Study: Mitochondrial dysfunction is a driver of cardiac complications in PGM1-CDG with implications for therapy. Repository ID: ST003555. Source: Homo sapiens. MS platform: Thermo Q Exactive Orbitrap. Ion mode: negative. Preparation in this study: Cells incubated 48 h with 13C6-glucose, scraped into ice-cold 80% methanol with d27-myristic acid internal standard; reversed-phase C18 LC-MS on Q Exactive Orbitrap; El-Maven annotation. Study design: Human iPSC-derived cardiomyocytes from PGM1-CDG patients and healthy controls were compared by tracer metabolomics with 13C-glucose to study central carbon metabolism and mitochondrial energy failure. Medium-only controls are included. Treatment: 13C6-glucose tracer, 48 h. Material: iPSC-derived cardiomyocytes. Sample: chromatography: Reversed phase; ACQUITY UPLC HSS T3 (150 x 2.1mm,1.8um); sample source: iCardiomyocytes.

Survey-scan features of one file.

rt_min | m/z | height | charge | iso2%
16.73 | 99.926 | 2.3e6 | - | -
16.77 | 119.035 | 5.1e6 | - | -
16.79 | 100.934 | 5.9e6 | - | -
16.81 | 119.035 | 3.8e6 | - | -
16.81 | 352.157 | 8.8e5 | - | -
16.82 | 369.275 | 5.1e5 | 1 | -
16.83 | 116.921 | 3.4e6 | - | -
16.83 | 214.145 | 5.8e5 | - | -
16.84 | 119.035 | 4.5e6 | - | -
16.86 | 193.026 | 1.3e6 | - | -
16.90 | 288.181 | 2.2e6 | - | -
16.91 | 155.071 | 1.1e7 | 1 | -
16.92 | 224.129 | 7.3e5 | - | -
16.93 | 155.071 | 1.2e7 | 1 | -
16.93 | 132.923 | 3.5e6 | - | -
16.95 | 159.030 | 1.8e6 | - | -
16.96 | 133.014 | 4.6e6 | - | -
16.96 | 111.082 | 2.8e6 | - | -
16.96 | 122.025 | 2.4e6 | - | -
16.96 | 205.035 | 1.3e6 | - | -
16.97 | 192.067 | 4.9e6 | 1 | -
16.97 | 241.105 | 8.6e5 | - | -
16.98 | 99.926 | 2.2e6 | - | -
17.01 | 129.056 | 6.8e6 | - | -
17.01 | 99.926 | 2.1e6 | - | -
17.05 | 132.923 | 3.3e6 | - | -
17.10 | 130.944 | 1.3e7 | - | -
17.10 | 119.035 | 4.4e6 | - | -
17.10 | 99.926 | 2.2e6 | - | -
17.10 | 168.103 | 7.7e5 | - | -
17.12 | 156.103 | 4.0e6 | - | -
17.12 | 132.923 | 3.5e6 | - | -
17.13 | 258.134 | 6.1e5 | - | -
17.14 | 100.934 | 6.0e6 | - | -
17.15 | 132.923 | 3.2e6 | - | -
17.19 | 145.087 | 6.7e6 | - | -
17.20 | 87.045 | 1.7e7 | - | -
17.20 | 119.035 | 4.1e6 | - | -
17.22 | 100.934 | 6.2e6 | - | -
17.23 | 145.087 | 8.7e6 | - | -
17.25 | 141.017 | 1.1e7 | - | -
17.27 | 99.926 | 2.1e6 | - | -
17.27 | 172.991 | 1.7e6 | 1 | -
17.29 | 145.087 | 9.3e6 | - | -
17.31 | 130.944 | 1.3e7 | - | -
17.31 | 119.035 | 4.7e6 | - | -
17.31 | 130.059 | 4.2e6 | - | -
17.31 | 132.923 | 3.7e6 | - | -
17.31 | 211.059 | 7.6e5 | - | -
17.31 | 203.002 | 6.5e5 | - | -
17.32 | 100.934 | 5.8e6 | - | -
17.37 | 99.926 | 2.2e6 | - | -
17.38 | 141.017 | 1.1e7 | - | -
17.38 | 143.108 | 3.1e6 | - | -
17.38 | 121.029 | 2.8e6 | - | -
17.40 | 100.934 | 5.8e6 | - | -
17.41 | 145.087 | 1.1e7 | - | -
17.41 | 119.035 | 4.2e6 | - | -
17.41 | 132.923 | 3.8e6 | - | -
17.41 | 116.921 | 3.4e6 | - | -
17.43 | 129.054 | 1.1e6 | - | -
17.47 | 119.035 | 4.7e6 | - | -
17.48 | 141.017 | 1.0e7 | - | -
17.51 | 145.087 | 1.3e7 | 1 | -
17.51 | 119.035 | 4.9e6 | - | -
17.51 | 133.014 | 4.7e6 | - | -
17.51 | 116.921 | 3.6e6 | - | -
17.51 | 103.040 | 2.9e6 | - | -
17.51 | 99.926 | 2.2e6 | - | -
17.51 | 142.124 | 1.6e6 | - | -
17.52 | 144.067 | 3.0e6 | - | -
17.53 | 141.017 | 9.9e6 | - | -
17.56 | 193.026 | 1.6e6 | - | -
17.57 | 132.923 | 3.3e6 | - | -
17.59 | 133.014 | 4.5e6 | - | -
17.59 | 116.921 | 3.5e6 | - | -
17.59 | 165.019 | 1.9e6 | 1 | -
17.59 | 271.057 | 5.8e5 | 1 | -
17.59 | 311.049 | 5.3e5 | 1 | -
17.60 | 115.040 | 3.3e6 | - | -
17.60 | 289.067 | 3.2e6 | 1 | -
17.60 | 144.067 | 3.1e6 | - | -
17.60 | 286.129 | 1.3e6 | - | -
17.61 | 116.929 | 1.6e7 | - | -
17.61 | 100.934 | 5.6e6 | - | -
17.62 | 87.045 | 1.7e7 | - | -
17.64 | 130.944 | 1.2e7 | - | -
17.65 | 145.087 | 8.2e6 | - | -
17.65 | 191.020 | 4.0e6 | - | -
17.65 | 195.033 | 1.4e6 | - | -
17.67 | 130.944 | 1.2e7 | - | -
17.67 | 119.035 | 4.5e6 | - | -
17.67 | 193.026 | 2.1e6 | - | -
17.68 | 145.087 | 7.5e6 | - | -
17.68 | 170.082 | 5.7e6 | - | -
17.68 | 133.014 | 4.3e6 | - | -
17.68 | 325.064 | 1.3e6 | 1 | -
17.68 | 194.030 | 1.2e6 | - | -
17.68 | 196.036 | 9.1e5 | - | -
17.69 | 404.012 | 7.0e5 | - | -
